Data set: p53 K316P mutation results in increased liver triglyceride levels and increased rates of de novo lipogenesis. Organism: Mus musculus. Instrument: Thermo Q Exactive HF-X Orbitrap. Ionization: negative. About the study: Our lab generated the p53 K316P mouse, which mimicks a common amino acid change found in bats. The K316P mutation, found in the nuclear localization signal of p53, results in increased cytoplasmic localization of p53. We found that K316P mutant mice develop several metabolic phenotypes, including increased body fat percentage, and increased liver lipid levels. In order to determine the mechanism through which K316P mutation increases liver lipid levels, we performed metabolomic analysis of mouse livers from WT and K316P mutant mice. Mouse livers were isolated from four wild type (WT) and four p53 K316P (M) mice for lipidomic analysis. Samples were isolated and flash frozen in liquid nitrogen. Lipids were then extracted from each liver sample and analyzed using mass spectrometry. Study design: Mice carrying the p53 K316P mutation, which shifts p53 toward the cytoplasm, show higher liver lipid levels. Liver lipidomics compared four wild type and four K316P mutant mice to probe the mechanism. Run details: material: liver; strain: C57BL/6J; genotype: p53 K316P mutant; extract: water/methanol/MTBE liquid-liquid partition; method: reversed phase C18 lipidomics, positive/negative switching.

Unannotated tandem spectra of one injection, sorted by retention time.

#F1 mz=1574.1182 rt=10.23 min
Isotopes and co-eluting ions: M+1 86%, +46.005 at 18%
305.2489 100
279.2333 97
255.2333 52
281.2489 35
740.5249 23
303.2353 9
140.0110 8
302.1866 7
452.2807 5
196.0378 4
304.2364 4
255.2030 3
478.2962 2
712.8035 2

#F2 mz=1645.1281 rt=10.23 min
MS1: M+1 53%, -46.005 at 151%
283.2646 100
152.9951 43
419.2579 22
284.2681 19
723.4994 14
303.2327 13
437.2687 9
724.5038 8
420.2624 7
439.2273 3
302.1920 3
304.2368 3
810.5371 2
438.2719 2

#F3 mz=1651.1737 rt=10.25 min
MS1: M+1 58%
279.2331 100
283.2673 39
327.2333 35
269.2484 34
280.2360 21
756.5541 14
818.5659 10
757.5551 10
328.2360 9
224.0689 8
819.5695 7
168.0421 7
713.2254 7
270.2526 6

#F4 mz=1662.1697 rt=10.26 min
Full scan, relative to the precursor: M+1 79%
283.2665 100
327.2334 63
277.2170 57
305.2487 54
768.5546 28
818.5722 28
255.2326 24
302.2375 22
279.2335 16
168.0426 15
224.0686 13
713.3010 11
508.3376 11
281.2481 9

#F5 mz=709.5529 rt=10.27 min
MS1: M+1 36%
288.2926 100
241.2169 39
302.2340 5
60.9976 5
78.9579 4
140.0105 3
196.0391 3
61.0005 3
465.4558 3
142.0064 2
140.9310 2
80.8877 2

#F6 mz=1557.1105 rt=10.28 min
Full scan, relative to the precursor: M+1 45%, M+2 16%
303.2329 100
304.2365 23
436.2824 16
722.5155 9
259.2437 8
723.5200 8
196.0375 7
418.2730 7
140.0111 5
239.2383 5
437.2863 4

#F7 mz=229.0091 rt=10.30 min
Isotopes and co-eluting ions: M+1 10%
229.0094 100

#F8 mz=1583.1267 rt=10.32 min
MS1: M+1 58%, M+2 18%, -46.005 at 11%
303.2328 100
329.2485 61
304.2370 29
748.5298 23
330.2526 19
749.5316 17
283.2642 16
462.3004 13
302.2437 12
711.5589 10
140.0112 9
284.2677 8
152.9955 7
436.2821 6

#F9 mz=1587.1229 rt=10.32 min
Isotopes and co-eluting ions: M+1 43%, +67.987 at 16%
303.2329 100
269.2486 78
304.2369 24
270.2525 14
259.2429 9
753.5222 9
466.2925 7
752.5140 7
302.2401 6
140.0110 5
196.0363 5
283.2630 5
109.1818 4
279.2352 4

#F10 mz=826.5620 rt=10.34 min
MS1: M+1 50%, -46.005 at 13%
303.2324 100
255.2325 85
302.1898 25
60.9962 22
78.9580 20
375.0769 14
618.5668 13
280.0018 12
207.0046 12
179.8783 10

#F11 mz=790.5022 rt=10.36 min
283.2684 100
327.2339 54
303.2335 44
78.9579 29
281.2491 22
61.0043 22
140.0113 16
329.2496 15
283.2336 14
196.0375 13
77.0228 12
57.8958 10

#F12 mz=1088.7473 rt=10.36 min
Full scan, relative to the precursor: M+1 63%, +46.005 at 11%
197.1292 100
155.0814 55
893.6152 51
1088.7423 48
508.3471 31
256.2041 29
143.1184 28
704.8249 26
257.1622 25
275.0929 24
351.2403 23
322.8860 22

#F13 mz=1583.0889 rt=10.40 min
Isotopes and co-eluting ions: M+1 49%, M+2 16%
283.2681 100
327.2334 65
328.2368 23
284.2715 21
140.0109 13
480.3107 12
791.5426 10
790.5413 8
283.2354 5
911.3822 5
196.0382 5
702.6222 5
815.6551 4
823.5068 4

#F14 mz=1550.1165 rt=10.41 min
283.2680 100
327.2337 85
790.5406 24
480.3114 15
140.0108 11
302.1884 11
229.1953 9
196.0382 7
711.2928 6
343.3496 4
498.1919 4
452.6980 4
439.6313 4
173.6329 4

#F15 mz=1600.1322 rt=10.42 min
283.2677 100
327.2329 76
790.5397 26
480.3092 13
140.0109 10
196.0375 8
229.1960 5
462.3008 3

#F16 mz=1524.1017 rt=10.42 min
283.2673 100
327.2325 79
790.5425 19
480.3099 13
140.0113 12
196.0378 10
229.1961 7
712.3750 4
279.2326 4
1475.4825 3
885.9011 3
520.5133 3
414.7516 3
118.0135 3

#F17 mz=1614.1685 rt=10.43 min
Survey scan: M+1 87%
281.2487 100
303.2328 70
255.2329 53
283.2644 42
744.5568 23
794.5693 22
508.3413 6
224.0688 5
168.0427 4
259.2436 4
480.3150 3
712.6198 3
306.6019 2
223.5492 2

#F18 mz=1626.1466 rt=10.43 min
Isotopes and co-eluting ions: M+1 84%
327.2327 100
283.2682 99
309.2797 35
790.5360 16
140.0107 10
283.2345 10
196.0382 9
480.3135 9
712.6371 9
229.1955 8
302.2404 7
1340.0378 4
1624.1501 4
119.8920 4

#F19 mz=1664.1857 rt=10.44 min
303.2329 100
283.2643 68
794.5712 31
259.2432 8
508.3403 7
168.0423 5
224.0689 4

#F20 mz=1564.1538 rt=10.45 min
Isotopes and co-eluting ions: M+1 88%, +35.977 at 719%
281.2486 100
255.2330 44
744.5557 21
480.3092 3
168.0428 3
255.2025 2

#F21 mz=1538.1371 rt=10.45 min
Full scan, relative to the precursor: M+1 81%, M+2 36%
255.2329 100
281.2488 64
718.5408 14
744.5538 13
279.2329 8
168.0429 4
480.3105 4
269.2480 3

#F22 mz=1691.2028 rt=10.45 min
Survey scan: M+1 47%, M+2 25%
303.2328 100
283.2639 64
329.2495 26
304.2369 24
309.2799 23
284.2679 14
820.5894 12
821.5850 11
794.5717 11
168.0425 10
795.5715 9
259.2435 8
330.2544 7
508.3407 7

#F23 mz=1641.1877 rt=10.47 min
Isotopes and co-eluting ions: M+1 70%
281.2487 100
303.2329 44
283.2639 31
282.2514 21
304.2357 12
255.2338 11
329.2482 11
770.5724 9
279.2310 8
284.2681 7
794.5670 6
795.5754 5
224.0691 5
771.5713 5

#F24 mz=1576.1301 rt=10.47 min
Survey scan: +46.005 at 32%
331.2641 100
283.2677 73
255.2330 56
327.2334 54
303.2328 25
140.0115 18
766.5411 17
309.2792 14
790.5460 12
196.0371 9
305.2495 9
302.2439 8
281.2495 7
711.4999 7

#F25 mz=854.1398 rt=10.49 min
303.2327 100
283.2642 73
146.0313 17
631.2261 15
326.3016 14

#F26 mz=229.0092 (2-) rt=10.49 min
229.0090 100
230.0121 2

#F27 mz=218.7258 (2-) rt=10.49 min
198.9996 100
198.9815 97
178.9922 79
170.9868 59
60.6476 51
85.3750 37
67.8951 35
90.9262 34
65.5927 32

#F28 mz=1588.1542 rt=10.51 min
255.2329 100
303.2331 50
283.2644 29
718.5388 16
794.5692 15
168.0434 8
281.2495 4
259.2412 4
1195.9823 3
854.2850 3
284.9407 3
123.1804 3
224.0697 3
224.1741 3

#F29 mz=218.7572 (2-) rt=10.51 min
198.9821 100
198.9992 59
178.9932 54
60.6471 35
170.9857 29
190.9925 28
71.9160 24
55.3227 23
167.7717 22

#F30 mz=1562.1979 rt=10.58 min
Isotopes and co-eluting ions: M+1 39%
715.5755 100
168.0423 85
716.5796 77
279.2328 32
283.2637 12
280.2348 7
703.1869 5
188.5572 5
248.6284 4

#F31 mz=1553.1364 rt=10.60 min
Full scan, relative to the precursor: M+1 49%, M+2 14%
303.2328 100
283.2640 73
304.2362 25
284.2678 14
766.5408 10
259.2435 9
767.5406 8
140.0106 7
480.3082 7
196.0375 6
481.3139 3
302.1818 2

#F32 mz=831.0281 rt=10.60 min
279.2329 100
283.2639 45
280.2361 11
61.0053 7
61.0083 7
224.0697 5
203.9919 5
421.4700 5
185.2145 5
284.2690 5
168.0422 5
713.2606 5
98.8845 4

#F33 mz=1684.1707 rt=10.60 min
279.2328 100
770.5634 30
283.2642 27
1439.1179 13
351.6789 12
136.2351 12
1138.9481 11
186.9474 10

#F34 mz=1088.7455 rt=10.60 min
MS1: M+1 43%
197.1286 100
155.0811 54
256.2023 49
143.1181 48
186.1232 46
893.6179 44
282.1822 34
228.1392 30
166.0651 30
248.0958 29
772.1017 29
101.0709 28
299.2099 28

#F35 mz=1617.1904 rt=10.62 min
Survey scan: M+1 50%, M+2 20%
279.2333 100
283.2646 41
280.2370 21
770.5741 13
771.5715 10
284.2678 7
168.0425 4
508.3414 3

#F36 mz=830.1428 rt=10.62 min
279.2339 100
283.2627 42
302.1880 16
61.0004 15
149.0388 10
481.8549 9
334.9717 9
171.1047 9
263.7940 9
81.9975 8
74.9925 8
365.7777 8
189.9246 8
172.8626 7

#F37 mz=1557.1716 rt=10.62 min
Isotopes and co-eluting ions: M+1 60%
279.2333 100
283.2646 48
280.2366 22
284.2680 16
303.2334 9
304.2369 8
770.5683 5
771.5775 5
168.0425 4
508.3399 3
305.2384 3
224.0694 3

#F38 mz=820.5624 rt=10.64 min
279.2326 100
283.2632 49
217.1395 32
275.1969 10
100.1005 10
99.0072 9
76.9098 8
77.9547 7

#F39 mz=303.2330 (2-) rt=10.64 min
303.2329 100
59.0127 11
259.2428 11
257.0203 3
205.1956 3
217.1247 2
231.2113 2
217.1548 2
176.5713 1
83.0491 1
62.0013 1
200.0466 1
57.0973 1
317.4069 1

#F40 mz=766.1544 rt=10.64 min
303.2327 100
283.2646 66
61.0011 10
259.2405 9
140.0106 8
461.4409 7
205.1958 7
60.9981 7
75.0100 7
175.9817 7
248.8361 6
125.1668 6

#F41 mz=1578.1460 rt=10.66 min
303.2331 100
283.2649 82
329.2491 29
304.2363 21
309.2805 15
284.2672 14
140.0109 10
766.5329 9
792.5502 7
480.3062 7
259.2430 7
196.0378 5
767.5423 4
711.7880 4

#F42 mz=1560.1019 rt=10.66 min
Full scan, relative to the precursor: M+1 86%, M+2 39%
303.2334 100
283.2649 75
329.2487 35
309.2811 21
792.5560 12
259.2434 10
480.3096 9
140.0107 9
766.5404 7
196.0374 4
304.2382 4
284.2652 4
218.8764 3
285.2591 3

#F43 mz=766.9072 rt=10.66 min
303.2334 100
283.2638 84
78.9581 19
60.9969 15
302.1873 13
304.2385 12
140.0115 12
256.8639 7
346.6852 7

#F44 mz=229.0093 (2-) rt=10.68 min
229.0094 100
230.0125 2

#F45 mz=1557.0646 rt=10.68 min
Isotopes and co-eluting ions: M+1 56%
303.2333 100
283.2646 70
304.2368 35
284.2684 22
140.0111 8
259.2439 8
766.5385 7
767.5453 7
196.0375 7
305.2400 7
480.3107 6
285.2709 4
260.2469 3
279.2334 3

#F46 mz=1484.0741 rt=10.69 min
281.2489 100
303.2333 93
283.2646 66
255.2332 57
716.5193 12
766.5391 11
140.0107 9
253.2184 8
259.2437 7
196.0377 7
480.3069 7
281.2142 5
905.2802 5
1037.1783 4

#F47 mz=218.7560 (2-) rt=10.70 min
198.9821 100
178.9921 63
61.0050 60
198.9999 43
170.9866 39
190.9922 27
138.6730 25
132.9889 25
132.1379 22
86.6991 22
235.1469 22
73.1143 21

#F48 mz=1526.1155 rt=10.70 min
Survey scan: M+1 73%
303.2329 100
283.2647 66
766.5355 16
140.0110 6
480.3114 6
196.0378 6
281.2489 6
259.2430 5
304.2360 4
1487.3893 3
1157.2086 3
506.4016 2
710.8220 2
566.0513 2

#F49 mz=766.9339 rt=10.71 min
303.2328 100
283.2641 84
60.9965 17
140.0110 16
78.9581 12
259.2428 11
264.2901 9
421.2583 9
399.8216 8

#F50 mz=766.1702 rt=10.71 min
303.2343 100
283.2650 87
61.0076 24
61.0045 15
72.0348 13
140.0106 13
712.0380 13
270.7063 12

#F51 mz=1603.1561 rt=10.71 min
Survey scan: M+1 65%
303.2328 100
283.2642 84
304.2364 28
284.2683 16
766.5368 9
767.5375 8
302.1903 8
259.2433 8
140.0109 7
196.0374 7
480.3107 7
712.0948 2
952.7346 2
185.9586 2

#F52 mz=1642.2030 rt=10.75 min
279.2327 100
305.2485 87
283.2641 80
796.5880 21
770.5689 19
168.0425 7
508.3402 7
303.2323 4
224.0703 4
702.2797 3
230.3806 3
306.5834 3
490.3364 2
284.2713 2

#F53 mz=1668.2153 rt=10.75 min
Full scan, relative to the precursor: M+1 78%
305.2485 100
283.2640 51
796.5872 23
279.2340 6
508.3399 4
224.0687 3
168.0423 3
302.2422 3
284.2682 3
303.2318 3
712.6708 2

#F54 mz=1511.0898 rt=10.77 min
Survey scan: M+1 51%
279.2327 100
283.2644 88
303.2328 71
280.2365 29
284.2675 20
304.2359 16
140.0109 11
480.3116 7
259.2429 7
767.5463 5
196.0379 5
766.5347 5
283.2298 5
742.5383 5

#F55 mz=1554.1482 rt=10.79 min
279.2330 100
283.2643 39
742.5409 11
140.0107 4
480.3079 4
196.0374 2

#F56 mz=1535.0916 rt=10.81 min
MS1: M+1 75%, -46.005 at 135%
303.2325 100
283.2640 86
279.2327 43
304.2358 30
284.2674 23
302.1936 12
140.0111 12
280.2363 12
767.5384 9
766.5423 9
480.3062 9
572.6790 6
450.4503 6
196.0380 6

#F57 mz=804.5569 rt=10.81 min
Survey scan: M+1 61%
281.2481 100
297.2815 73
255.2333 35
302.1887 26
327.2311 25
283.2416 19
61.0065 18
710.7529 14
78.9575 12
189.1433 10
249.7425 10

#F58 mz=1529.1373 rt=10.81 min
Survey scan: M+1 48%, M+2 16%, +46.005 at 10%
279.2329 100
283.2641 40
280.2363 19
284.2676 8
742.5389 7
743.5427 5
140.0107 5
480.3093 3
196.0372 3
281.2478 3

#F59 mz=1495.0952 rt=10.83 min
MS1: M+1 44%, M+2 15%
279.2330 100
331.2645 77
283.2638 29
280.2375 25
332.2673 21
196.0368 7
284.2704 7
140.0109 6
664.3989 6
234.1470 6
259.2396 6
1124.1028 6
743.5377 5
832.4603 5

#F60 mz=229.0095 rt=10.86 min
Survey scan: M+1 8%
229.0093 100

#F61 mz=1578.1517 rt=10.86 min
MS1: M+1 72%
303.2332 100
283.2649 81
279.2336 28
766.5377 14
480.3097 10
140.0111 8
302.1904 7
280.2374 6
259.2431 6
227.3198 4
475.2171 3
129.5918 3

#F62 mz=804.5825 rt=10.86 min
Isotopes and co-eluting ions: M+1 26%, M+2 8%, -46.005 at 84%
281.2489 100
255.2346 39
297.2798 15
302.1911 11
60.9992 10
327.2312 8
78.9582 8
61.0021 8
337.2982 8
84.9530 7
75.9104 7
542.1089 7
132.0220 7
121.8457 6

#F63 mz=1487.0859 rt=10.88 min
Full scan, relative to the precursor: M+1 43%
279.2328 100
283.2645 40
280.2362 17
284.2671 9
303.2331 4
140.0105 4
743.5436 3
742.5413 3
480.3114 3
196.0374 3

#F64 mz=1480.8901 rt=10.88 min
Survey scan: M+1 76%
306.0831 100
1480.8938 30
158.0448 26
116.0343 15
154.0499 12
1173.7878 10
302.1909 10
113.0230 9
112.0390 9
110.0239 8
262.0936 7
390.3740 7
142.0506 7
218.0662 7

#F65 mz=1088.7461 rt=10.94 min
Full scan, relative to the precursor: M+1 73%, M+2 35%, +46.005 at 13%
197.1292 100
155.0818 77
1088.7617 67
144.1026 57
143.1181 56
893.6194 43
257.1620 42
115.0876 38
523.7435 38
680.5129 35
300.9973 35
189.1791 35
871.5977 35
580.0098 33

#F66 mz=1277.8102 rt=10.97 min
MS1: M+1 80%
306.0828 100
302.1874 29
158.0447 23
711.9875 20
1212.5876 17
563.9283 15
90.0194 14
289.0347 13
206.8457 12

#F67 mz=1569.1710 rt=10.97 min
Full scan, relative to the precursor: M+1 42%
305.2486 100
283.2646 52
306.2521 27
284.2670 12
769.5482 7
302.2391 6
768.5524 6
196.0376 6
304.2364 4
480.3088 4
1169.0820 3
118.9813 3
329.2470 3
419.3709 3

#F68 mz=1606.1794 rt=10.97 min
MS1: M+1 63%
305.2485 100
283.2639 57
768.5492 12
302.1870 8
303.2319 7
712.6079 7
284.2668 7
279.2318 6
480.3078 6
322.5134 4
692.2329 4
129.4965 4
280.2367 4
872.3448 4

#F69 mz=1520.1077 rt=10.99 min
305.2484 100
303.2333 88
283.2634 52
464.3125 16
768.5524 13
302.2336 10
140.0108 10
259.2433 8
416.7412 8
246.5223 7
304.2368 7
662.7259 7
192.2224 7
894.7658 6

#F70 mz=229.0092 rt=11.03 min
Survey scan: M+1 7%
229.0090 100

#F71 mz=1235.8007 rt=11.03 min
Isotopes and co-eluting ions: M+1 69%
290.0882 100
87.0076 49
302.1888 18
126.0552 12
675.8376 8
138.0553 8
776.3328 8
320.6713 8
538.6021 8
170.0464 8
648.9976 7
166.8074 7

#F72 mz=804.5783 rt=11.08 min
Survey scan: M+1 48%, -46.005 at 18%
281.2496 100
255.2328 40
61.0022 24
702.7084 18
159.0416 12
106.1103 11

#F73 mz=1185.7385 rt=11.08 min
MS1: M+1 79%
152.9952 100
279.2335 72
433.2376 10
415.2283 6
556.7457 6
1110.4006 5
392.8723 5
208.0360 5

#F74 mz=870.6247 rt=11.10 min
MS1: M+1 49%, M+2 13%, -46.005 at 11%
305.2486 100
297.2807 50
61.0017 16
178.9064 8

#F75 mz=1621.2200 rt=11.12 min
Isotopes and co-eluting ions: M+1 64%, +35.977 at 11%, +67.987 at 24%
281.2486 100
283.2641 36
282.2519 21
772.5867 14
773.5899 12
309.2804 11
255.2328 10
284.2685 6
168.0429 4
310.2828 4
508.3417 3
256.2358 3
711.5904 2

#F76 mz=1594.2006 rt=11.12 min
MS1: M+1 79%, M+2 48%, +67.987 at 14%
281.2488 100
255.2329 97
283.2643 95
772.5852 24
746.5722 19
279.2334 13
302.1876 12
309.2805 10
168.0426 7
508.3436 6
711.3940 5
1061.0446 5
224.0704 5
883.5624 4

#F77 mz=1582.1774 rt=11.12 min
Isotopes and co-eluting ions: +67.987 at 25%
331.2644 100
283.2643 58
794.5743 13
480.3104 7
140.0109 5
196.0373 4
283.2996 3
303.2317 3
287.2739 3
711.5110 3
311.2979 3
1050.2939 2

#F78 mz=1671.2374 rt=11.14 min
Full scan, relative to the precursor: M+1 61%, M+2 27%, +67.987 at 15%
281.2490 100
303.2335 57
311.2956 39
283.2648 38
282.2533 17
304.2377 13
772.5871 11
302.1899 11
822.6019 11
312.3000 11
823.6035 10
773.5892 9
284.2679 8
259.2437 7

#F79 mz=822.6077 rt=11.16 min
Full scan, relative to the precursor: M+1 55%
303.2334 100
311.2955 73
281.2494 19
78.9582 12
61.0001 11
224.0708 7
168.0432 7
702.7570 6
345.8728 6
126.1679 6
326.0805 6
69.0666 5
153.0301 5
68.8863 5

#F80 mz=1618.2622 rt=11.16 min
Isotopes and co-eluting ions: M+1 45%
168.0425 100
769.6243 94
770.6281 71
281.2485 47
283.2648 24
279.2326 8
282.2524 8
772.5945 6
169.0446 5
1335.2372 4
396.3797 4
132.6603 4
434.8145 4

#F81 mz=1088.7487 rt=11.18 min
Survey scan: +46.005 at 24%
1088.7380 100
197.1283 82
893.6206 66
155.0818 47
256.2025 41
932.6484 35
143.1182 30
186.1244 29
737.5189 22
896.1548 21
224.0850 19
618.2651 18

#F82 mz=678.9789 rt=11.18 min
166.9918 100
314.9860 18
678.9763 15
61.0078 12
356.7049 6
148.9250 6
354.2090 5
605.0981 5
233.0810 5
112.8899 5

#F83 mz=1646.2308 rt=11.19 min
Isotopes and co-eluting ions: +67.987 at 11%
281.2486 100
307.2637 83
283.2645 70
168.0422 30
798.6013 24
772.5851 18
796.6392 12
797.6503 12
279.2335 12
795.6277 8
224.0694 7
1486.7267 7
311.2953 6
1285.4404 6

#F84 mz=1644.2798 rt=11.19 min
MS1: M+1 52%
168.0422 100
795.6407 86
796.6421 57
281.2500 41
283.2647 28
769.6233 26
770.6275 15
303.2343 12
255.2318 9
649.7825 7
737.1991 7
638.3854 7
213.8090 7

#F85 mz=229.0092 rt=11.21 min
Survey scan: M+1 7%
229.0094 100

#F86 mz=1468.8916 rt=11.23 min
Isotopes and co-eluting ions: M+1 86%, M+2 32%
306.0831 100
1468.8960 32
158.0453 29
101.0233 14
1161.7972 12
116.0343 11
262.0905 11
112.0391 9
202.0733 9
154.0498 9
113.0234 8
142.0500 7
342.1162 7
378.3763 7

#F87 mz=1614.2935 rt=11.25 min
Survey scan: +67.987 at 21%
168.0424 100
743.6104 67
795.6361 60
769.6216 43
1516.2612 9
818.5736 8
409.7133 8
923.8070 8
326.0078 8
554.6851 8
436.8568 8
435.5786 8
227.5496 7
168.2462 7

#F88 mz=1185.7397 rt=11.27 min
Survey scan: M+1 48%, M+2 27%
152.9951 100
279.2331 85
302.1876 22
433.2346 22
415.2270 13
567.3053 11
183.1336 10
312.2435 10
169.1001 9
683.4984 9
241.1535 9

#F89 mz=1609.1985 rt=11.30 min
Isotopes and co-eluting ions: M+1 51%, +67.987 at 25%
303.2328 100
311.2952 75
304.2359 27
312.2987 17
140.0107 11
795.5736 8
508.3439 8
794.5812 7
259.2428 7
1299.6636 6
133.1499 5
283.2640 5
349.2206 5
216.0684 5

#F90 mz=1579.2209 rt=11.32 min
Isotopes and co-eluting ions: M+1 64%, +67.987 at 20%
303.2332 100
311.2956 63
794.5753 21
281.2507 9
283.2661 7
1352.2402 7
259.2433 7
248.7673 7
118.8829 6
276.6221 6
227.7373 6
312.8885 6
149.2300 5

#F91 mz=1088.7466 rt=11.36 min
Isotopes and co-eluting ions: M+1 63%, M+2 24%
197.1280 100
186.1237 61
143.1175 55
155.0815 55
893.6057 53
508.3491 44
256.2026 40
123.8801 28
101.0712 27
156.1812 26
257.1613 26
293.3454 25
216.8965 25
247.3031 23
